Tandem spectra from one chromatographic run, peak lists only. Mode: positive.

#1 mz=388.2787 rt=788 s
[107.0806,62]  [111.0357,50]  [313.1258,50]  [318.2274,58]  [335.2198,90]  [339.2304,79]  [351.2267,68]  [352.2582,94]  [353.2589,100]  [371.2420,51]

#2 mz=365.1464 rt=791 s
[161.0985,22]  [279.0690,24]  [306.1147,24]  [306.2069,27]  [332.1239,22]  [334.1464,22]  [337.1560,68]  [345.2081,22]  [347.1426,31]  [363.2462,100]

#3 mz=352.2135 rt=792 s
[104.0429,43]  [120.0796,37]  [122.0598,30]  [130.0662,32]  [290.1078,30]  [308.2104,33]  [309.1317,30]  [309.2237,36]  [350.1403,31]  [352.2161,100]

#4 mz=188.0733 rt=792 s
[102.0434,100]  [103.0440,30]  [104.0508,7]  [116.0577,6]  [117.0552,37]  [128.0490,28]  [129.0543,26]  [130.0691,6]  [144.0765,8]  [160.0704,6]

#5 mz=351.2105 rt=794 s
[105.0680,18]  [122.0263,7]  [278.1299,5]  [296.1103,5]  [303.1153,5]  [333.1459,8]  [334.2132,5]  [344.2484,5]  [349.2248,12]  [351.2097,100]

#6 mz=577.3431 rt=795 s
[110.0697,9]  [122.0651,4]  [123.0779,5]  [124.0828,10]  [277.2141,7]  [283.1188,5]  [322.2599,4]  [559.3167,6]  [575.3146,12]  [577.3389,100]

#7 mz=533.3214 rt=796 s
[107.0673,6]  [108.0763,6]  [276.2218,6]  [294.2390,100]  [295.2532,8]  [433.3029,65]  [434.3149,10]  [514.2220,5]  [531.3517,11]  [533.3140,22]

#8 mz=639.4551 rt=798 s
[351.2113,13]  [367.1615,11]  [519.3917,15]  [520.4089,7]  [537.3905,9]  [621.4485,19]  [622.2814,7]  [636.2415,6]  [637.3228,11]  [639.4528,100]

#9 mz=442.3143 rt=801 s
[105.0716,14]  [119.0805,13]  [335.2383,14]  [351.2254,11]  [353.2431,100]  [354.2533,24]  [371.2535,78]  [381.2685,13]  [389.2650,83]  [390.2726,15]

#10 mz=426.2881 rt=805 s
[98.0928,8]  [120.0806,5]  [372.2598,4]  [380.3274,9]  [390.2481,5]  [406.2682,7]  [408.2677,100]  [409.2780,24]  [424.2769,17]  [426.2915,10]

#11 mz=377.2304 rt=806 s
[105.0679,23]  [107.0806,12]  [260.0597,7]  [300.2137,8]  [331.1097,13]  [361.2339,11]  [366.1984,8]  [375.1390,8]  [375.2428,11]  [377.2335,100]

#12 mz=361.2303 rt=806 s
[95.0862,49]  [130.0552,56]  [273.2508,52]  [307.1897,100]  [326.1872,50]  [330.0142,56]  [342.2135,51]  [343.2380,52]  [345.1935,63]  [359.1441,57]

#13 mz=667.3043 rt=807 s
[321.1773,40]  [325.2003,80]  [326.2029,31]  [351.2175,42]  [363.1649,31]  [411.1978,63]  [477.2734,64]  [478.2599,34]  [531.2589,61]  [667.3105,100]

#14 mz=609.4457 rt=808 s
[351.2100,11]  [352.2153,4]  [519.3948,8]  [520.3963,5]  [537.4093,5]  [555.4232,14]  [556.4133,4]  [591.4299,10]  [607.3144,5]  [609.4415,100]

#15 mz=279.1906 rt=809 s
[94.0580,98]  [103.0560,81]  [105.0331,100]  [107.0490,96]  [109.0942,87]  [160.0494,90]  [261.1194,85]  [262.1056,96]  [263.1579,85]  [277.1056,98]

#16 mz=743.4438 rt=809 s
[109.1001,29]  [352.2220,36]  [383.3267,100]  [384.3259,41]  [401.3422,56]  [402.3378,40]  [427.2679,35]  [727.4094,43]  [740.4296,31]  [741.4189,65]

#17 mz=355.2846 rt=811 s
[108.0826,8]  [119.0833,3]  [136.0754,4]  [276.2364,4]  [282.2423,6]  [294.2415,100]  [295.2452,13]  [353.2104,4]

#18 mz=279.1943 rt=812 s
[95.0760,74]  [103.0494,62]  [105.0632,100]  [106.9961,88]  [107.0784,60]  [110.0543,55]  [125.0727,63]  [148.0605,92]  [253.1833,55]  [272.1144,65]

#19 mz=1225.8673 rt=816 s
[355.2615,100]  [356.2631,25]  [373.2731,94]  [374.2746,26]  [375.2805,6]  [391.2791,13]  [799.5696,5]  [817.5785,90]  [818.5822,53]  [819.5822,17]

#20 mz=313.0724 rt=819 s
[109.0992,6]  [123.0032,7]  [128.0623,6]  [267.1367,7]  [269.0414,6]  [272.0991,6]  [296.1098,9]  [298.0497,33]  [299.0434,11]  [313.0688,100]

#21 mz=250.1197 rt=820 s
[107.0346,60]  [108.0405,15]  [109.0510,27]  [119.0351,4]  [125.0022,5]  [134.0450,100]  [135.0477,7]  [149.9982,15]  [165.0244,5]  [182.0517,29]

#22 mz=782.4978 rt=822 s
[355.2867,61]  [377.2822,89]  [382.1623,61]  [383.1764,39]  [414.3233,44]  [427.2625,82]  [428.2618,45]  [477.4124,95]  [478.4019,45]  [533.3958,100]

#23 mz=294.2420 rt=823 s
[91.0485,32]  [93.0559,21]  [94.0629,36]  [95.0786,24]  [96.0769,39]  [108.0789,59]  [128.0608,20]  [135.1070,21]  [266.2398,100]  [276.2573,26]

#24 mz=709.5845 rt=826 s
[136.0723,5]  [154.0840,8]  [266.2460,11]  [276.2280,7]  [294.2408,100]  [295.2455,16]  [353.2179,9]  [355.2938,97]  [356.3006,20]  [382.1460,6]

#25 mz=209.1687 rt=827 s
[92.0394,6]  [94.0596,13]  [104.0450,7]  [105.0437,100]  [106.0352,10]  [109.0687,7]  [115.0541,16]  [121.0716,28]  [123.0887,6]  [140.0478,9]

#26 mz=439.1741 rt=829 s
[128.0479,27]  [129.0548,5]  [351.2392,5]  [353.2481,5]  [371.2461,4]  [385.2406,4]  [422.2822,4]  [423.0396,5]  [437.1926,6]  [439.1738,100]

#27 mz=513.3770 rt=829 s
[110.0624,2]  [117.0672,3]  [122.0694,13]  [339.2345,4]  [398.3343,4]  [493.2666,4]  [494.2732,2]  [496.3331,3]  [511.2747,6]  [513.3732,100]

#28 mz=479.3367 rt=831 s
[107.0787,5]  [123.0802,8]  [135.1135,4]  [363.3201,4]  [400.1513,5]  [441.3792,13]  [442.3799,6]  [459.3914,26]  [460.3969,12]  [477.4004,100]

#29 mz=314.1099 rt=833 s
[105.0673,29]  [110.9852,47]  [167.0678,30]  [268.1017,69]  [269.1215,28]  [281.1857,24]  [284.0865,32]  [296.1024,60]  [297.1533,45]  [314.1066,100]

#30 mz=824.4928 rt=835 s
[98.0606,4]  [317.1805,4]  [360.1726,4]  [417.2100,4]  [418.1669,7]  [419.2031,4]  [493.3957,9]  [499.3072,6]  [525.2216,5]  [824.4870,100]

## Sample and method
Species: Bacillus subtilis
MS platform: micrOTOF-Q II
Insecticidal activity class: C
Extract: ethyl acetate
Material: bacterial culture extract
Method: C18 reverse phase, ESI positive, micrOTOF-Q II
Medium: A1 liquid medium
Dataset: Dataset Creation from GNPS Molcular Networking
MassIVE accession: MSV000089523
